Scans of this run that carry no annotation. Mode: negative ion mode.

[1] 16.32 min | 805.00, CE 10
255.24=617
281.23=728
434.90=216
506.23=314
518.95=222
548.94=278
600.84=284
620.87=278
624.89=321
698.95=296
704.89=290
724.91=240
744.37=426
744.91=395
745.41=999
784.91=265
804.82=253
805.05=351

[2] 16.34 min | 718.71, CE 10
255.24=714
364.96=201
379.10=225
430.94=201
446.93=241
466.95=217
494.93=317
514.88=457
534.89=245
558.94=361
598.91=313
618.89=325
638.90=393
658.96=273
678.89=401
698.91=357
718.51=249
718.90=999

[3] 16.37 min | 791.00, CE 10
255.28=163
383.20=191
403.23=173
411.95=243
458.96=261
461.00=145
492.25=999
493.26=163
502.94=159
528.91=215
545.03=182
546.93=229
730.40=388
730.59=201
730.86=271
731.41=504
770.85=219
790.86=546

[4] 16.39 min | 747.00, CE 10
307.08=289
313.10=322
318.98=520
448.92=355
502.91=454
522.89=371
542.89=503
546.95=438
562.92=305
586.97=314
602.94=537
606.86=503
646.91=314
666.97=371
686.90=793
706.93=768
726.87=537
746.86=999

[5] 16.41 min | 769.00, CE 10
378.97=234
396.99=227
456.93=255
484.92=303
498.94=310
502.87=241
524.94=434
544.91=606
562.87=234
588.98=276
604.92=523
644.90=262
668.89=234
688.95=351
708.94=289
728.85=324
748.89=407
768.91=999

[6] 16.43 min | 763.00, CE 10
402.98=247
405.19=319
410.93=258
436.95=227
438.92=227
496.92=237
534.99=309
536.87=330
558.89=494
596.97=247
598.99=278
642.99=525
682.86=278
702.85=309
716.44=999
717.53=258
742.83=515
762.91=484

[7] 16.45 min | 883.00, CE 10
365.95=539
438.93=719
473.05=699
494.92=699
499.04=599
516.97=699
524.96=599
587.00=539
588.85=559
598.86=559
638.81=979
658.88=859
678.96=719
742.88=859
782.89=619
822.86=659
862.87=999
882.91=839

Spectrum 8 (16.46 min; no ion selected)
301.00=96
314.95=160
319.36=53
323.12=75
341.00=128
365.33=96
388.50=69
400.43=53
409.50=69
419.00=80
546.50=75
614.43=53
719.00=208
747.17=208
765.00=230
779.04=951
791.03=235
805.72=999

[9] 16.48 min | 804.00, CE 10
255.25=612
281.25=458
333.07=103
469.95=98
480.25=215
481.94=121
497.89=126
506.29=318
511.91=131
561.92=121
569.99=135
595.98=149
617.88=159
683.91=126
743.49=257
744.40=999
763.97=154
803.90=303

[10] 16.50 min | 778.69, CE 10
255.22=838
255.67=97
311.20=72
317.04=44
331.15=145
339.05=85
342.96=48
424.98=56
456.95=48
462.21=52
463.99=60
479.93=40
480.29=475
618.95=64
634.98=56
718.38=999
738.90=44
758.86=81

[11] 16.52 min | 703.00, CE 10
331.05=626
356.96=457
362.34=660
365.02=406
390.98=339
397.04=457
410.99=390
426.95=322
478.90=372
482.90=372
499.07=339
503.01=372
538.88=542
542.91=474
582.97=356
662.85=423
682.89=711
702.94=999

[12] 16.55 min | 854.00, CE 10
318.14=274
365.00=392
473.87=392
478.01=999
481.95=411
484.85=294
581.90=294
601.97=294
619.95=431
626.92=372
634.98=392
669.85=764
693.82=411
712.10=705
767.91=294
833.87=431
853.74=294
854.11=450

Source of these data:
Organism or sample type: Mus musculus
MS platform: ABI Sciex 5500 QTrap
Method: precursor scan 255, negative mode, C18
Genotype: Gpx4 knockout
Material: embryonic eye lens
Time: embryonic day 18.5
Sample: sample source: Eye lens tissue; chromatography: Reversed phase; Thermo Accucore C18 (100 x 4.6mm, 2um)
Data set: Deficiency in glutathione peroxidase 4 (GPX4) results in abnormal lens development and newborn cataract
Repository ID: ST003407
